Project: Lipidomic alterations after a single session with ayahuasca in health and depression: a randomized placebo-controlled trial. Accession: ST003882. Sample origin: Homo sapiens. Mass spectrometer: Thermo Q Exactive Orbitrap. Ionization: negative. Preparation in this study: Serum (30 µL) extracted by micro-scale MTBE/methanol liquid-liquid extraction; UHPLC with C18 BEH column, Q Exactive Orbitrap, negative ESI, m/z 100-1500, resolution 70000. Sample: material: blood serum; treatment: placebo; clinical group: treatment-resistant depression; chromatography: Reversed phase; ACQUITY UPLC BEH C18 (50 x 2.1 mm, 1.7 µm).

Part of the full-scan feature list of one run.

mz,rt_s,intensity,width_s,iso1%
411.3484,519,2.0e5,20,-
408.2867,519,1.9e5,21,-
685.6001,519,1.6e5,8,-
603.3065,519,1.5e5,11,-
280.2360,519,1.4e5,6,-
351.2204,519,1.4e5,4,-
291.0075,519,1.3e5,10,-
853.5325,519,1.2e5,4,-
495.3465,520,2.1e5,7,-
174.9924,520,1.7e5,9,-
354.0143,520,1.2e5,7,-
285.0262,520,2.1e5,14,-
401.2185,520,2.1e5,12,-
300.0809,520,2.0e5,22,-
864.5754,520,1.6e5,6,-
357.1918,520,1.3e5,12,-
203.9827,520,1.2e5,6,-
325.3112,521,3.5e5,38,-
141.0110,521,2.8e5,4,-
835.5348,521,2.5e5,7,-
282.2522,521,1.9e5,36,-
163.0401,521,1.7e5,4,-
415.1978,521,1.2e5,8,-
134.8650,521,1.1e5,5,-
283.1553,521,9.1e4,4,-
285.2707,522,3.1e5,5,-
203.0296,522,3.0e5,8,-
285.2073,522,2.1e5,6,-
909.5497,522,2.1e5,4,-
234.1579,522,2.0e5,19,-
330.8928,522,1.9e5,14,-
126.9050,522,1.8e5,63,-
687.5419,522,1.6e5,5,-
211.1339,522,1.6e5,50,-
363.0424,522,1.5e5,6,-
629.3019,522,1.5e5,5,-
267.2332,522,1.4e5,4,-
113.0609,522,1.2e5,4,-
204.0262,522,1.0e5,7,-
547.2948,522,2.5e5,9,-
414.8866,522,2.5e5,79,-
517.3009,522,2.3e5,10,-
855.5918,522,2.1e5,28,-
239.1288,522,2.0e5,25,-
327.1804,522,1.9e5,55,-
116.2039,522,1.8e5,57,-
331.1397,522,1.6e5,12,-
605.2511,522,1.5e5,10,-
137.0245,522,1.3e5,4,-
192.1394,522,1.1e5,5,-
531.2849,523,4.7e5,21,-
525.3093,523,2.5e5,54,-
484.3131,523,2.1e5,19,-
359.2077,523,1.6e5,5,-
387.2033,523,1.5e5,11,-
675.5411,523,1.3e5,6,-
492.2467,524,3.0e5,65,-
463.3283,524,2.5e5,12,-
619.3247,524,1.6e5,9,-
691.3401,524,1.2e5,9,-
372.3038,525,3.4e5,5,-
515.2812,525,3.2e5,17,-
336.9643,525,2.1e5,69,-
629.3396,525,1.9e5,8,-
717.4622,525,1.8e5,26,-
375.2029,525,1.6e5,13,-
248.0800,525,1.2e5,10,-
465.0418,525,4.8e5,14,-
521.2769,525,4.2e5,9,-
423.3842,525,3.0e5,38,-
297.2800,525,2.9e5,16,-
681.3021,525,2.4e5,15,-
731.4774,525,2.2e5,17,-
369.3015,525,2.0e5,16,-
565.2667,525,1.9e5,7,-
257.1395,525,1.8e5,25,-
766.2872,525,1.6e5,4,-
449.0988,525,1.5e5,12,-
375.2935,526,4.0e5,38,-
480.3251,526,3.5e5,21,-
691.5608,526,3.2e5,17,-
407.2651,526,2.7e5,48,-
621.2621,526,2.6e5,30,-
298.1565,526,2.3e5,25,-
852.6116,526,2.1e5,30,-
172.1424,526,2.0e5,20,-
663.5291,526,1.9e5,10,-
243.1602,526,1.8e5,34,-
116.5792,526,1.7e5,70,-
301.0776,526,1.7e5,6,-
271.2281,526,1.6e5,9,-
378.0588,526,1.6e5,8,-
794.5699,526,1.5e5,9,-
141.0624,526,1.5e5,11,-
495.3179,526,1.5e5,31,-
687.3089,526,1.5e5,6,-
403.1968,526,1.3e5,6,-
217.0900,526,1.2e5,9,-
390.2954,526,1.2e5,9,-
366.2701,526,1.0e5,7,-
689.3629,527,2.6e5,28,-
815.5627,527,1.8e5,10,-
830.5912,527,1.7e5,7,-
141.0612,527,1.7e5,30,-
113.0608,527,1.6e5,6,-
299.1865,527,1.1e5,6,-
693.3015,527,2.6e5,51,-
592.3205,527,2.1e5,22,-
517.2658,528,4.3e5,7,39
532.2867,528,2.0e5,28,-
301.1655,528,1.6e5,9,-
142.0121,528,1.2e5,10,-
580.3391,529,4.5e5,6,-
497.3160,529,2.9e5,12,-
199.1339,529,1.8e5,20,-
637.3051,530,2.2e5,9,-
371.2079,530,1.2e5,5,-
187.0976,530,2.5e5,68,-
201.0769,530,1.4e5,17,-
466.5836,531,1.5e5,14,-
434.8602,531,1.3e5,5,-
285.2072,531,1.3e5,6,-
255.1239,531,1.2e5,4,-
213.0153,531,1.2e5,6,-
425.3645,532,2.1e5,25,-
396.9832,532,2.1e5,9,-
401.2187,532,1.9e5,17,-
224.0232,532,1.7e5,27,-
203.9907,532,1.7e5,34,-
442.9797,532,1.4e5,13,-
394.9811,532,1.3e5,5,-
360.0163,532,1.3e5,4,-
279.0389,532,1.2e5,14,-
345.2283,532,1.0e5,7,-
547.2955,533,3.2e5,5,-
827.6001,533,1.3e5,12,-
621.2081,533,2.5e5,29,-
298.2464,533,1.1e5,6,-
814.5607,534,2.6e5,31,-
801.2630,534,1.8e5,8,-
361.1869,534,1.5e5,11,-
418.3258,534,1.4e5,7,-
224.9929,534,1.3e5,5,-
359.2077,534,1.2e5,9,-
387.0259,535,4.1e5,41,-
563.2763,535,3.5e5,18,-
141.0109,535,2.7e5,12,-
116.3283,535,2.6e5,63,-
284.0302,535,2.2e5,52,-
360.9769,535,1.8e5,9,-
271.2282,535,1.6e5,6,-
101.0608,535,1.5e5,18,-
363.0425,535,1.4e5,14,-
225.1133,535,1.3e5,14,-
209.9688,535,1.2e5,6,-
545.2845,535,3.4e5,48,-
202.0294,535,2.8e5,7,-
487.2898,535,2.5e5,54,-
698.3290,535,2.5e5,28,-
211.1339,535,2.0e5,9,-
445.2433,535,1.8e5,17,-
192.1393,535,1.7e5,7,-
203.0293,535,1.5e5,15,-
209.0043,535,1.4e5,14,-
283.1915,535,1.3e5,19,-
173.0454,535,1.1e5,6,-
496.3408,535,9.6e4,8,-
180.0666,536,1.7e5,9,-
327.2539,536,1.6e5,23,-
326.3148,536,1.1e5,5,-
403.2702,536,1.1e5,4,-
519.3487,537,2.6e5,16,-
141.0111,537,2.5e5,8,-
603.3063,537,2.2e5,28,-
418.9137,537,1.9e5,14,-
217.0879,537,1.8e5,45,-
125.0971,537,1.7e5,28,-
387.3295,537,1.7e5,18,-
301.0108,537,1.7e5,14,-
215.1289,537,1.5e5,23,-
665.3160,537,1.2e5,4,-
158.9887,537,1.1e5,6,-
155.1078,537,1.1e5,7,-
694.2483,538,2.5e5,46,-
625.2869,538,2.1e5,12,-
328.9592,538,1.4e5,7,-
243.1601,538,1.4e5,13,-
790.6151,538,1.3e5,7,-
200.9452,538,1.9e5,23,-
643.3545,538,1.8e5,5,-
239.1290,538,1.7e5,4,-
301.1656,538,1.2e5,5,-
431.0299,538,1.1e5,4,-
197.3093,538,1.0e5,6,-
407.2935,539,2.0e5,18,-
466.0414,539,1.8e5,62,-
173.1182,539,1.8e5,24,-
545.0145,539,1.7e5,11,-
390.2950,539,1.3e5,12,-
213.0152,539,1.0e5,6,-
